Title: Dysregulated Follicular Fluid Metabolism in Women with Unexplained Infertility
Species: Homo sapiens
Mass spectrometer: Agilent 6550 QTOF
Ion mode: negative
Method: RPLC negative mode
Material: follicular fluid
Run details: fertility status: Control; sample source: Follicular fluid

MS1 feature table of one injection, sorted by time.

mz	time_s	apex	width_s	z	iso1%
242.978	295	1.6e3	13	-	-
141.123	295	9.4e2	29	-	-
268.990	295	8.7e2	24	-	-
274.985	295	8.1e2	11	-	-
332.987	295	8.0e2	15	-	-
392.992	295	7.9e2	16	-	-
402.998	295	6.8e2	18	-	-
272.990	295	6.6e2	39	-	-
286.122	298	1.5e3	23	-	-
136.887	298	1.3e3	97	-	-
322.097	298	1.3e3	30	-	-
227.123	298	1.2e3	41	-	-
283.256	298	1.1e3	147	-	-
246.992	298	1.1e3	19	-	-
326.986	298	9.5e2	46	-	-
348.985	298	9.1e2	13	-	-
154.922	298	8.2e2	41	-	-
405.001	298	8.1e2	46	-	-
346.981	298	8.0e2	13	-	-
270.975	298	7.3e2	35	-	-
238.991	298	6.2e2	27	-	-
343.201	298	6.1e2	20	-	-
432.208	298	5.6e2	13	-	-
260.779	298	5.4e2	24	-	-
215.026	298	5.1e2	20	-	-
236.098	300	5.1e3	32	-	-
525.257	300	1.8e3	39	1	32
161.840	300	1.8e3	186	-	-
159.853	300	1.3e3	65	-	-
221.114	300	1.2e3	37	-	-
479.216	300	1.0e3	28	-	-
288.996	300	8.9e2	15	-	-
218.981	300	8.6e2	21	-	-
362.987	300	8.6e2	14	-	-
174.919	300	8.5e2	26	-	-
302.987	300	8.4e2	14	-	-
409.171	300	6.4e2	17	-	-
273.818	300	5.5e2	13	-	-
507.210	301	6.7e3	33	1	23
481.231	301	3.2e3	25	1	36
157.857	301	1.9e3	185	-	-
211.128	301	1.4e3	45	-	-
221.147	301	1.3e3	40	-	-
239.123	301	1.1e3	32	-	-
342.984	301	9.9e2	9	-	-
344.082	301	9.2e2	16	-	-
316.998	301	8.0e2	15	-	-
446.969	301	7.6e2	9	-	-
415.172	301	6.5e2	14	-	-
428.993	301	6.4e2	14	-	-
231.870	301	6.4e2	36	-	-
220.140	304	4.2e3	37	-	-
204.983	304	1.5e3	41	-	-
292.979	304	1.4e3	13	-	-
242.074	304	1.1e3	23	-	-
306.991	304	1.1e3	10	-	-
494.949	304	1.1e3	46	-	-
330.980	304	1.0e3	31	-	-
382.984	304	9.6e2	18	-	-
320.989	304	9.3e2	9	-	-
328.988	304	8.8e2	20	-	-
402.185	304	8.0e2	15	-	-
256.984	304	6.9e2	10	-	-
325.159	304	6.7e2	22	-	-
253.821	304	5.9e2	26	-	-
257.167	306	1.7e3	32	-	-
231.045	306	1.4e3	22	-	-
324.984	306	1.4e3	34	-	-
195.133	306	1.4e3	23	-	-
237.099	306	1.3e3	15	-	-
343.148	306	1.3e3	22	-	-
164.067	306	1.2e3	16	-	-
286.991	306	1.2e3	15	-	-
403.147	306	9.3e2	26	-	-
255.148	306	8.1e2	10	-	-
408.991	306	8.0e2	12	-	-
474.937	306	7.5e2	17	-	-
202.989	308	7.9e2	57	-	-
327.152	308	7.8e2	12	-	-
430.998	308	7.1e2	10	-	-
192.109	308	5.7e2	13	-	-
304.979	309	1.7e3	49	-	-
280.980	309	1.3e3	20	-	-
143.861	309	1.2e3	101	-	-
299.018	309	8.9e2	32	-	-
268.983	309	8.8e2	19	-	-
441.188	309	8.5e2	7	-	-
168.986	309	7.4e2	12	-	-
233.853	309	7.3e2	16	-	-
496.947	309	7.3e2	24	-	-
267.108	309	6.6e2	5	-	-
134.889	310	3.2e3	152	-	-
329.146	310	1.9e3	14	-	-
265.140	310	1.7e3	26	-	-
220.843	310	1.5e3	114	-	-
407.163	310	1.0e3	16	-	-
344.979	310	9.7e2	20	-	-
342.140	310	8.6e2	35	-	-
357.156	310	6.5e2	9	-	-
136.859	310	6.3e2	20	-	-
353.124	310	5.9e2	14	-	-
289.113	311	2.8e3	20	1	24
472.940	311	1.1e3	25	-	-
226.990	311	9.8e2	18	-	-
321.125	311	9.2e2	16	-	-
331.122	311	9.1e2	19	-	-
363.035	311	8.7e2	25	-	-
264.846	311	8.6e2	54	-	-
273.822	311	6.4e2	20	-	-
488.985	311	6.2e2	8	-	-
470.999	311	6.0e2	10	-	-
223.022	311	5.9e2	13	-	-
302.138	311	4.5e2	12	-	-
311.094	312	3.5e3	22	-	-
413.977	312	2.2e3	21	-	-
396.157	312	2.1e3	25	-	-
177.839	312	2.0e3	162	-	-
415.974	312	1.9e3	21	-	-
405.176	312	1.5e3	15	-	-
237.105	312	1.2e3	6	-	-
408.983	312	1.1e3	36	-	-
417.971	312	1.0e3	26	-	-
343.141	312	9.5e2	10	-	-
337.134	312	9.0e2	15	-	-
450.991	312	7.7e2	9	-	-
499.058	312	7.5e2	30	-	-
460.994	312	6.8e2	14	-	-
183.876	312	6.2e2	17	-	-
599.201	312	5.9e2	21	-	-
329.957	312	5.8e2	10	-	-
242.168	313	5.9e3	24	1	22
184.871	313	2.8e3	227	-	-
285.120	313	2.0e3	25	-	-
404.997	313	1.1e3	17	-	-
299.821	313	1.0e3	58	-	-
235.129	313	8.1e2	16	-	-
301.113	313	7.7e2	18	-	-
174.995	313	7.4e2	22	-	-
271.193	316	3.2e3	16	-	-
374.988	316	1.2e3	39	-	-
294.982	316	1.1e3	9	-	-
441.102	318	3.8e3	35	1	26
280.984	318	1.4e3	18	-	-
414.201	318	1.3e3	14	-	-
432.001	318	1.3e3	15	-	-
242.074	318	1.2e3	56	-	-
269.080	318	9.9e2	62	-	-
554.238	318	9.8e2	23	-	-
365.173	318	7.8e2	8	-	-
456.997	318	7.5e2	17	-	-
389.171	318	7.3e2	22	-	-
198.997	318	6.9e2	24	-	-
539.237	320	6.1e3	27	1	29
387.172	320	3.1e3	43	-	-
155.860	320	2.5e3	125	-	-
186.869	320	1.6e3	173	-	-
509.214	320	1.4e3	17	-	-
350.991	320	1.3e3	16	-	-
125.869	320	1.1e3	136	-	-
225.143	320	9.5e2	23	-	-
371.161	320	8.3e2	17	-	-
270.978	320	8.2e2	13	-	-
438.985	320	7.5e2	11	-	-
433.999	320	7.3e2	37	-	-
239.061	322	3.9e3	56	-	-
561.263	322	3.3e3	25	1	35
541.249	322	2.6e3	27	1	35
265.842	322	2.3e3	172	-	-
279.120	322	2.0e3	45	-	-
318.986	322	1.7e3	11	-	-
222.843	322	1.5e3	52	-	-
477.989	322	1.4e3	19	-	-
429.188	322	1.3e3	41	-	-
127.866	322	8.8e2	88	-	-
367.192	322	8.5e2	13	-	-
194.078	322	7.6e2	38	-	-
409.213	322	7.4e2	37	-	-
213.015	322	6.8e2	29	-	-
297.166	322	5.7e2	17	-	-
445.172	323	5.9e3	15	1	23
213.142	323	3.5e3	37	-	-
122.889	323	1.8e3	149	-	-
242.981	323	1.6e3	97	-	-
386.157	323	1.5e3	49	-	-
475.990	323	1.4e3	18	-	-
492.971	323	1.0e3	40	-	-
478.994	323	1.0e3	27	-	-
428.997	323	7.9e2	19	-	-
395.209	323	7.4e2	13	-	-
270.792	323	7.0e2	11	-	-
339.170	323	6.5e2	23	-	-
210.835	323	6.3e2	36	-	-
451.136	323	5.6e2	26	-	-
198.952	323	4.9e2	12	-	-
207.830	324	2.3e3	160	-	-
286.988	324	1.9e3	21	-	-
248.988	324	1.5e3	21	-	-
410.988	324	1.2e3	23	-	-
171.134	324	6.6e2	15	-	-
459.000	324	6.4e2	17	-	-
